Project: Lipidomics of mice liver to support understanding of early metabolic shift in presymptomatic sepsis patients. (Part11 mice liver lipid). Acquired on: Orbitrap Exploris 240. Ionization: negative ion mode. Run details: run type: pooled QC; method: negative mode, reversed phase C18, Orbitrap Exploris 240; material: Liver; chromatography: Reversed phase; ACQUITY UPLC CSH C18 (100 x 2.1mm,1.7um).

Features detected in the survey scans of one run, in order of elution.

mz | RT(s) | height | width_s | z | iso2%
742.538 | 452 | 4.1e5 | 7 | - | -
674.097 | 452 | 2.8e5 | 8 | - | -
917.543 | 452 | 2.8e5 | 11 | - | -
203.087 | 452 | 9.8e5 | 10 | - | -
953.124 | 452 | 5.5e5 | 11 | - | -
655.066 | 453 | 9.2e5 | 8 | 1 | 74
744.562 | 453 | 2.7e5 | 9 | - | -
200.643 | 453 | 2.1e5 | 8 | - | -
1043.186 | 453 | 2.0e5 | 7 | - | -
685.151 | 454 | 1.3e6 | 8 | 1 | 64
879.212 | 454 | 2.8e5 | 11 | 1 | -
933.521 | 455 | 1.2e6 | 14 | 1 | -
877.122 | 455 | 9.5e5 | 7 | 1 | 69
967.174 | 455 | 8.3e5 | 7 | 1 | 67
886.519 | 455 | 4.8e5 | 12 | - | -
950.492 | 455 | 4.7e5 | 14 | - | -
916.540 | 455 | 3.9e5 | 14 | - | -
948.491 | 455 | 3.2e5 | 11 | - | -
951.145 | 455 | 3.0e5 | 5 | - | -
890.253 | 455 | 2.7e5 | 3 | - | -
743.543 | 455 | 2.4e5 | 6 | - | -
607.328 | 455 | 2.3e5 | 13 | - | -
803.484 | 455 | 2.3e5 | 5 | - | -
200.638 | 455 | 1.7e5 | 7 | - | -
758.192 | 456 | 1.4e6 | 7 | 1 | 32
793.534 | 456 | 6.0e5 | 14 | - | -
794.531 | 456 | 5.0e5 | 13 | - | -
924.138 | 456 | 1.6e5 | 9 | - | -
951.491 | 456 | 5.6e5 | 12 | 1 | 24
641.105 | 457 | 1.1e6 | 7 | 1 | 51
445.084 | 457 | 1.1e6 | 8 | 1 | 25
639.126 | 457 | 3.3e5 | 9 | 1 | -
637.148 | 457 | 2.2e5 | 7 | 1 | -
993.487 | 457 | 1.5e5 | 6 | - | -
792.532 | 458 | 1.3e6 | 13 | - | -
819.550 | 458 | 5.3e5 | 21 | - | -
373.045 | 458 | 2.9e5 | 10 | - | -
842.207 | 458 | 2.0e5 | 5 | 1 | -
684.173 | 458 | 1.4e5 | 7 | - | -
829.193 | 458 | 9.1e5 | 8 | - | -
857.116 | 458 | 6.0e5 | 7 | 1 | 57
900.119 | 458 | 2.5e5 | 5 | - | -
832.192 | 458 | 2.4e5 | 5 | - | -
1007.536 | 458 | 2.3e5 | 6 | - | -
491.090 | 458 | 2.3e5 | 7 | - | -
1000.505 | 459 | 6.8e5 | 9 | 1 | 23
854.522 | 459 | 5.7e5 | 14 | 1 | -
990.482 | 459 | 2.5e5 | 5 | - | -
1068.492 | 459 | 2.2e5 | 9 | 1 | -
1018.479 | 459 | 2.1e5 | 9 | 1 | 48
876.575 | 459 | 1.7e5 | 8 | - | -
916.164 | 459 | 1.7e5 | 5 | - | -
860.519 | 460 | 3.7e5 | 9 | 1 | 31
688.492 | 460 | 3.4e5 | 6 | 1 | -
887.529 | 460 | 2.7e5 | 12 | - | -
922.493 | 460 | 2.6e5 | 7 | 1 | 57
860.114 | 460 | 2.4e5 | 5 | - | -
1016.481 | 460 | 1.8e5 | 12 | 1 | -
954.508 | 460 | 1.8e5 | 9 | 1 | -
1130.462 | 460 | 1.7e5 | 7 | - | -
830.194 | 460 | 7.4e5 | 9 | 1 | -
938.535 | 460 | 7.3e5 | 10 | 1 | 19
847.087 | 460 | 3.9e5 | 5 | 1 | 95
1062.476 | 460 | 3.0e5 | 10 | 1 | -
952.094 | 460 | 2.8e5 | 5 | 1 | 54
828.196 | 460 | 1.9e5 | 6 | - | -
1006.521 | 460 | 1.5e5 | 7 | - | -
892.084 | 461 | 7.9e5 | 6 | 1 | 98
820.189 | 462 | 5.9e5 | 6 | 1 | 69
204.974 | 462 | 2.1e5 | 8 | - | -
850.560 | 462 | 1.9e5 | 16 | - | -
346.018 | 463 | 4.7e5 | 16 | 1 | -
252.997 | 463 | 2.2e5 | 8 | - | -
271.007 | 463 | 1.4e5 | 10 | - | -
256.955 | 464 | 1.3e6 | 16 | - | -
341.049 | 464 | 3.4e5 | 8 | 1 | -
228.960 | 464 | 2.0e5 | 15 | - | -
210.950 | 464 | 1.5e6 | 16 | - | -
299.002 | 464 | 6.1e5 | 10 | - | -
221.025 | 465 | 1.1e6 | 18 | 1 | -
493.242 | 465 | 8.5e5 | 21 | 1 | 8
1026.520 | 465 | 3.4e5 | 15 | - | -
896.563 | 466 | 1.4e6 | 13 | - | -
862.092 | 466 | 4.2e5 | 7 | 1 | 86
964.544 | 466 | 3.1e5 | 27 | 1 | 24
786.528 | 466 | 2.8e5 | 8 | 1 | -
852.063 | 466 | 1.5e5 | 6 | 1 | 108
864.576 | 467 | 7.4e5 | 9 | 1 | -
958.533 | 467 | 6.7e5 | 13 | 1 | -
818.547 | 467 | 4.4e5 | 14 | - | -
880.538 | 467 | 2.3e5 | 13 | 1 | -
976.506 | 467 | 1.7e5 | 11 | - | -
831.585 | 467 | 6.2e5 | 12 | 1 | -
814.538 | 467 | 2.9e5 | 8 | 1 | -
820.550 | 467 | 2.3e5 | 26 | 1 | -
977.505 | 467 | 1.7e5 | 14 | - | -
897.566 | 468 | 7.1e5 | 12 | 1 | -
815.176 | 468 | 5.3e5 | 8 | 1 | -
872.119 | 468 | 4.5e5 | 7 | 1 | 55
950.180 | 468 | 3.8e5 | 14 | 1 | -
